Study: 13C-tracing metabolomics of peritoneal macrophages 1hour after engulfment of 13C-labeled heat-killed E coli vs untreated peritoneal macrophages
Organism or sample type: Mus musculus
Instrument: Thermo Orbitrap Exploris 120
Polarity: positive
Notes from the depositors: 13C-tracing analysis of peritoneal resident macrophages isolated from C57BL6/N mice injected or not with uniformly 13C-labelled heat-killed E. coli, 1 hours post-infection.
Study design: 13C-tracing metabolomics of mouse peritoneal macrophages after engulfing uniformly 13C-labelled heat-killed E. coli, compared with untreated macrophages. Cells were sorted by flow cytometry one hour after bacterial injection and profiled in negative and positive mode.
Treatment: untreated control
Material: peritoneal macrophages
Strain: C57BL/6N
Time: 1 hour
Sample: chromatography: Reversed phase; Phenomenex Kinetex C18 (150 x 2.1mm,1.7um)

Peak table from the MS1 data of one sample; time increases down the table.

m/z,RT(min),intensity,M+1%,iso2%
182.029,0.75,3.7e5,-,-
158.998,0.75,2.2e5,-,-
177.008,0.75,1.9e5,-,-
173.977,0.75,1.7e5,-,-
486.961,0.75,1.6e5,-,-
200.024,0.75,1.5e5,-,-
185.983,0.75,1.3e5,-,-
205.003,0.75,1.0e5,-,-
143.959,0.75,8.8e4,-,-
119.029,0.75,8.7e4,-,-
538.932,0.75,6.7e4,-,-
186.993,0.75,6.0e5,4,9
214.004,0.75,4.7e5,-,-
180.990,0.75,3.3e5,-,-
186.009,0.75,2.1e5,-,-
290.912,0.75,1.6e5,-,-
82.022,0.75,8.7e4,-,-
92.523,0.75,6.6e4,-,-
242.959,0.75,6.5e4,-,-
126.972,0.75,5.0e5,-,-
144.982,0.75,3.9e5,-,-
137.988,0.75,3.7e5,-,-
142.966,0.75,3.6e5,-,-
169.977,0.75,1.8e5,-,-
162.993,0.75,1.3e5,-,-
190.988,0.76,8.9e5,-,-
100.510,0.76,8.4e5,-,-
158.961,0.76,7.0e5,-,-
238.928,0.76,2.4e5,-,-
194.938,0.76,8.2e4,-,-
131.950,0.76,8.0e4,-,-
318.907,0.76,6.2e4,-,-
146.961,0.76,6.2e4,-,-
170.982,0.76,3.7e5,-,-
128.951,0.76,2.2e5,-,-
239.935,0.77,1.3e5,-,-
119.029,0.77,6.5e4,-,-
90.507,0.78,3.6e5,-,-
309.094,0.78,2.5e5,-,-
184.986,0.79,4.2e5,-,-
161.970,0.80,9.3e4,-,-
86.506,0.81,9.2e4,-,-
119.029,0.81,6.7e4,-,-
100.510,0.81,9.3e5,-,-
182.081,0.81,8.1e4,-,-
115.964,0.82,9.5e4,-,-
96.961,0.82,6.5e4,-,-
87.004,0.83,1.4e6,-,-
343.212,0.83,4.0e5,-,-
119.029,0.83,6.3e4,-,-
98.014,0.84,1.4e6,-,-
172.956,0.84,6.9e5,-,-
132.102,0.84,4.8e5,7,-
184.986,0.84,4.2e5,-,-
90.507,0.84,3.6e5,-,-
125.986,0.84,2.6e5,-,-
73.532,0.84,1.5e5,-,-
91.028,0.85,1.6e5,-,-
143.959,0.86,8.5e4,-,-
119.528,0.87,7.3e4,-,-
172.980,0.87,1.0e5,-,-
97.515,0.88,1.5e6,-,-
115.964,0.88,1.3e5,-,-
112.520,0.88,7.5e4,-,-
143.959,0.88,6.6e4,-,-
108.518,0.89,1.3e5,-,-
77.999,0.90,1.1e6,-,-
158.003,0.90,5.1e5,-,-
184.986,0.90,4.0e5,-,-
149.956,0.90,6.5e4,-,-
90.507,0.91,3.4e5,-,-
241.884,0.91,9.3e4,-,-
168.013,0.92,1.2e5,-,-
101.509,0.92,1.4e5,-,-
186.956,0.93,8.8e5,-,-
119.029,0.93,7.3e4,-,-
158.003,0.94,5.3e5,-,-
100.510,0.95,9.8e5,-,-
118.528,0.95,6.3e5,-,-
68.994,0.95,4.6e5,-,-
158.003,0.96,5.4e5,-,-
118.528,0.97,6.4e5,-,-
84.081,0.97,3.7e5,-,-
90.507,0.99,3.7e5,-,-
143.959,0.99,7.4e4,-,-
186.956,1.00,1.1e6,-,-
112.018,1.00,6.6e5,-,-
184.986,1.00,4.3e5,-,-
100.014,1.00,1.8e5,-,-
119.029,1.00,7.7e4,-,-
83.037,1.00,7.8e4,-,-
83.038,1.01,7.1e4,-,-
111.020,1.02,1.5e6,-,-
82.537,1.02,8.5e5,-,-
68.994,1.02,5.3e5,-,-
158.003,1.02,5.2e5,7,-
131.974,1.02,1.1e6,-,-
83.536,1.02,1.3e5,-,-
77.500,1.03,6.4e4,-,-
115.964,1.03,1.6e5,-,-
90.507,1.04,3.3e5,-,-
68.993,1.04,4.6e5,-,-
153.998,1.04,8.3e4,-,-
143.959,1.05,6.6e4,-,-
158.003,1.05,5.5e5,-,-
98.510,1.05,2.1e5,-,-
98.510,1.06,2.7e5,-,-
119.029,1.06,6.9e4,-,-
184.986,1.06,4.0e5,-,-
146.980,1.06,1.3e5,-,-
259.894,1.06,1.0e5,-,-
101.012,1.06,6.7e4,-,-
125.986,1.07,3.0e5,-,-
77.999,1.07,1.0e6,-,-
171.993,1.07,6.6e5,-,-
171.993,1.09,6.8e5,-,-
68.993,1.09,4.6e5,-,-
119.029,1.09,1.0e5,-,-
186.956,1.10,1.4e6,-,-
210.933,1.10,1.3e5,-,-
237.221,1.10,6.5e4,-,-
97.515,1.10,1.6e6,-,-
87.004,1.11,1.1e6,-,-
81.521,1.11,8.5e5,-,-
118.528,1.11,7.0e5,-,-
158.003,1.11,5.6e5,-,-
115.964,1.11,1.8e5,-,-
202.078,1.12,1.1e6,-,-
184.986,1.12,4.0e5,-,-
171.993,1.12,6.9e5,-,-
130.967,1.13,4.1e5,-,-
115.964,1.13,1.7e5,-,-
112.520,1.13,6.2e4,-,-
68.993,1.13,5.6e5,-,-
143.959,1.13,7.2e4,-,-
96.961,1.14,8.8e4,-,-
98.014,1.14,1.3e6,3,-
184.986,1.15,3.8e5,-,-
90.507,1.15,3.3e5,-,-
91.028,1.15,1.4e5,-,-
119.029,1.15,7.5e4,-,-
186.956,1.16,1.7e6,-,-
88.509,1.16,7.6e5,-,-
78.999,1.16,6.1e4,-,-
184.986,1.16,4.7e5,-,-
68.993,1.17,4.8e5,-,-
172.977,1.17,9.3e5,-,-
98.014,1.18,1.2e6,-,-
150.014,1.18,8.4e4,-,-
171.993,1.19,7.3e5,-,-
115.964,1.19,1.7e5,-,-
101.012,1.19,7.1e4,-,-
172.977,1.19,7.9e5,-,-
90.507,1.20,3.1e5,-,-
186.956,1.20,1.6e6,-,-
202.078,1.22,1.1e6,-,-
184.986,1.22,3.9e5,-,-
70.013,1.22,3.5e5,-,-
114.972,1.22,3.4e5,-,-
119.029,1.22,7.6e4,-,-
74.096,1.22,5.2e5,-,-
90.507,1.22,2.9e5,-,-
68.993,1.23,5.0e5,-,-
115.964,1.23,1.4e5,-,-
361.222,1.23,1.0e5,-,-
186.956,1.23,1.7e6,-,-
111.020,1.24,1.3e6,-,-
118.528,1.24,7.0e5,-,-
184.986,1.24,4.2e5,-,-
258.886,1.24,6.4e4,-,-
143.959,1.24,7.1e4,-,-
90.507,1.25,3.2e5,-,-
119.029,1.25,6.8e4,-,-
97.515,1.26,1.5e6,-,-
143.959,1.27,7.1e4,-,-
74.096,1.27,5.8e5,-,-
101.012,1.27,6.6e4,-,-
81.521,1.28,8.5e5,-,-
162.998,1.28,8.9e4,-,-
110.542,1.29,8.1e4,-,-
111.020,1.29,1.2e6,-,-
90.507,1.29,3.0e5,-,-
265.253,1.29,7.3e4,-,-
159.965,1.30,1.9e5,-,-
90.507,1.30,3.1e5,-,-
154.967,1.30,8.0e4,-,-
87.004,1.31,1.6e6,-,-
119.086,1.31,2.3e5,-,-
101.096,1.31,1.1e5,-,-
105.520,1.31,9.6e4,-,-
139.963,1.32,3.0e5,-,-
115.964,1.32,1.5e5,-,-
121.065,1.32,1.3e5,-,-
131.904,1.32,9.4e4,-,-
143.959,1.32,7.5e4,-,-
184.986,1.32,4.3e5,-,-
176.013,1.32,1.6e5,-,-
90.055,1.33,7.2e4,-,-
111.020,1.33,1.3e6,-,-
68.993,1.33,4.4e5,-,-
174.977,1.33,8.0e4,-,-
158.964,1.34,9.1e4,-,-
118.528,1.34,6.5e5,-,-
148.019,1.34,7.8e4,-,-
91.028,1.34,1.5e5,-,-
119.029,1.34,8.3e4,-,-
148.977,1.35,5.3e5,-,-
184.986,1.35,4.2e5,-,-
166.086,1.37,1.3e5,-,-
143.959,1.37,7.1e4,-,-
143.070,1.37,6.6e4,-,-
89.509,1.38,8.6e4,-,-
236.939,1.38,1.5e5,-,-
115.964,1.38,1.5e5,-,-
344.215,1.38,8.6e4,-,-
79.018,1.39,5.2e5,-,-
158.003,1.39,6.0e5,-,-
254.949,1.39,8.5e4,-,-
118.528,1.40,7.3e5,-,-
119.029,1.40,7.4e4,-,-
269.248,1.41,6.7e4,-,-
339.860,1.41,6.3e4,-,-
223.064,1.42,9.9e4,-,-
112.520,1.42,6.4e4,-,-
184.986,1.42,4.4e5,-,-
101.060,1.42,7.2e4,-,-
71.029,1.42,6.6e4,-,-
118.528,1.43,7.1e5,-,-
184.986,1.43,4.5e5,5,-
161.970,1.43,8.9e4,-,-
115.076,1.43,8.5e4,-,-
241.216,1.43,7.8e4,-,-
90.507,1.45,3.0e5,-,-
115.964,1.45,1.3e5,-,-
157.086,1.46,6.3e4,-,-
171.102,1.46,6.0e4,-,-
284.266,1.46,6.5e4,-,-
91.028,1.47,1.3e5,-,-
88.023,1.47,9.4e4,-,-
98.014,1.47,1.1e6,-,-
115.964,1.48,1.4e5,-,-
156.966,1.48,3.1e5,-,-
118.528,1.49,6.9e5,-,-
281.248,1.49,8.6e4,-,-
227.201,1.49,6.2e4,-,-
202.078,1.49,1.1e6,-,-
87.081,1.49,1.5e5,-,-
184.986,1.50,4.3e5,-,-
158.965,1.50,8.8e4,-,-
117.935,1.50,6.2e4,-,-
171.993,1.50,7.5e5,4,-
115.964,1.50,1.6e5,-,-
176.972,1.51,1.2e6,4,-
200.972,1.51,4.3e5,8,6
161.970,1.51,8.2e4,-,-
111.020,1.52,1.3e6,-,-
90.507,1.52,2.8e5,-,-
199.988,1.52,6.7e5,-,-
157.974,1.52,1.5e5,-,-
159.962,1.52,1.3e5,-,-
90.507,1.52,2.8e5,-,-
356.863,1.52,6.2e4,-,-
91.028,1.53,1.4e5,-,-
202.078,1.53,1.1e6,-,-
160.972,1.53,8.3e4,-,-
143.959,1.53,8.3e4,-,-
130.967,1.54,4.9e5,-,-
184.986,1.54,4.3e5,-,-
90.507,1.54,2.7e5,-,-
139.982,1.54,7.8e4,-,-
128.904,1.55,8.1e4,-,-
163.940,1.55,6.5e4,-,-
105.016,1.55,6.3e4,-,-
276.897,1.55,3.6e5,-,-
119.029,1.55,8.9e4,-,-
130.905,1.55,6.7e4,-,-
442.428,1.55,6.1e4,-,-
88.509,1.56,7.5e5,-,-
115.964,1.56,1.7e5,-,-
83.536,1.56,7.1e4,-,-
148.977,1.56,5.3e5,-,-
111.020,1.57,1.2e6,-,-
68.993,1.57,5.7e5,-,-
156.966,1.57,3.1e5,-,-
90.507,1.57,2.8e5,-,-
142.959,1.57,1.2e5,-,-
109.515,1.57,6.5e4,-,-
110.018,1.57,6.7e4,-,-
87.506,1.58,6.3e4,-,-
77.999,1.58,1.1e6,-,-
247.943,1.58,8.0e4,-,-
388.269,1.59,6.9e4,-,-
143.959,1.59,6.6e4,-,-
74.096,1.59,6.4e5,-,-
304.892,1.59,3.8e5,-,-
86.006,1.59,9.2e4,-,-
204.967,1.60,2.4e5,-,-
184.961,1.60,1.2e5,-,-
90.507,1.60,3.1e5,-,-
303.884,1.60,1.0e5,-,-
227.983,1.60,9.6e4,-,-
87.004,1.61,1.6e6,-,-
119.029,1.61,8.1e4,-,-
184.986,1.61,4.0e5,-,-
448.291,1.62,2.6e5,23,-
115.964,1.62,1.6e5,-,-
269.138,1.62,8.6e4,-,-
119.029,1.64,7.8e4,-,-
194.118,1.65,3.2e5,-,-
113.060,1.65,1.0e5,-,-
160.970,1.65,6.5e4,-,-
210.112,1.66,9.9e4,-,-
143.959,1.66,6.2e4,-,-
184.986,1.66,4.4e5,-,-
90.507,1.67,3.1e5,-,-
178.123,1.67,6.1e4,-,-
177.980,1.68,1.2e5,-,-
828.424,1.69,4.3e5,-,-
100.014,1.69,1.3e5,-,-
365.193,1.69,7.1e4,-,-
170.985,1.69,6.7e4,-,-
709.935,1.69,6.5e5,-,-
710.078,1.69,6.4e5,-,-
681.069,1.69,5.5e5,-,-
709.792,1.69,5.0e5,-,-
794.246,1.69,4.9e5,-,-
195.123,1.69,2.6e5,-,-
115.964,1.69,2.0e5,-,-
217.105,1.69,1.7e5,-,-
119.029,1.69,9.0e4,-,-
240.181,1.69,7.5e4,-,-
192.138,1.70,1.1e5,-,-
232.154,1.70,7.3e4,-,-
81.521,1.70,6.0e5,-,-
229.155,1.70,7.9e4,-,-
239.149,1.70,6.7e5,11,-
280.129,1.70,2.0e5,-,-
284.207,1.70,1.3e5,-,-
300.201,1.70,1.3e5,-,-
261.131,1.71,2.2e5,-,-
256.175,1.71,1.8e5,-,-
150.128,1.71,7.4e4,-,-
146.118,1.71,7.3e4,-,-
205.097,1.71,6.4e5,-,-
188.071,1.71,5.4e5,-,-
294.861,1.71,1.8e5,-,-
231.170,1.72,2.1e5,-,-
99.081,1.72,1.9e5,-,-
89.510,1.72,8.5e4,-,-
300.202,1.72,5.2e5,-,-
283.175,1.72,3.7e5,-,-
98.514,1.72,3.5e5,-,-
201.008,1.72,1.8e5,-,-
305.157,1.72,1.5e5,-,-
368.111,1.72,6.9e4,-,-
157.086,1.72,6.3e4,-,-
269.095,1.73,3.1e5,-,-
370.126,1.73,2.1e5,-,-
314.181,1.73,1.4e5,-,-
344.228,1.73,8.7e5,13,-
358.207,1.73,2.0e5,-,-
327.201,1.73,2.0e5,-,-
349.183,1.73,9.9e4,-,-
143.107,1.73,6.8e4,-,-
158.096,1.74,8.3e4,-,-
89.011,1.74,7.0e4,-,-
388.254,1.74,1.0e6,16,-
84.081,1.74,7.7e5,7,-
371.228,1.74,1.3e5,-,-
112.520,1.74,1.3e5,-,-
227.175,1.74,8.4e4,-,-
245.186,1.75,7.8e5,-,-
402.233,1.75,2.2e5,-,-
167.107,1.75,7.5e4,-,-
432.280,1.75,9.4e5,-,-
476.307,1.75,6.8e5,-,-
107.020,1.75,1.7e5,-,-
130.159,1.76,1.1e6,-,-
520.333,1.76,4.9e5,-,-
279.170,1.76,3.8e5,-,-
77.999,1.76,1.2e6,-,-
564.359,1.76,3.6e5,-,-
178.991,1.76,7.1e4,-,-
213.148,1.77,1.6e5,-,-
171.138,1.77,1.0e6,12,-
189.148,1.77,6.8e5,-,-
211.130,1.77,5.8e5,-,-
215.125,1.77,3.2e5,-,-
253.141,1.77,2.3e5,-,-
112.519,1.77,1.2e5,-,-
159.084,1.77,7.2e4,-,-
398.157,1.78,3.6e5,-,-
260.186,1.78,3.1e5,-,-
170.118,1.78,2.1e5,-,-
842.366,1.78,2.0e5,-,-
246.101,1.78,2.0e5,-,-
142.551,1.78,1.0e5,-,-
842.300,1.79,4.5e5,-,-
113.096,1.79,4.4e5,-,-
902.321,1.79,3.7e5,-,-
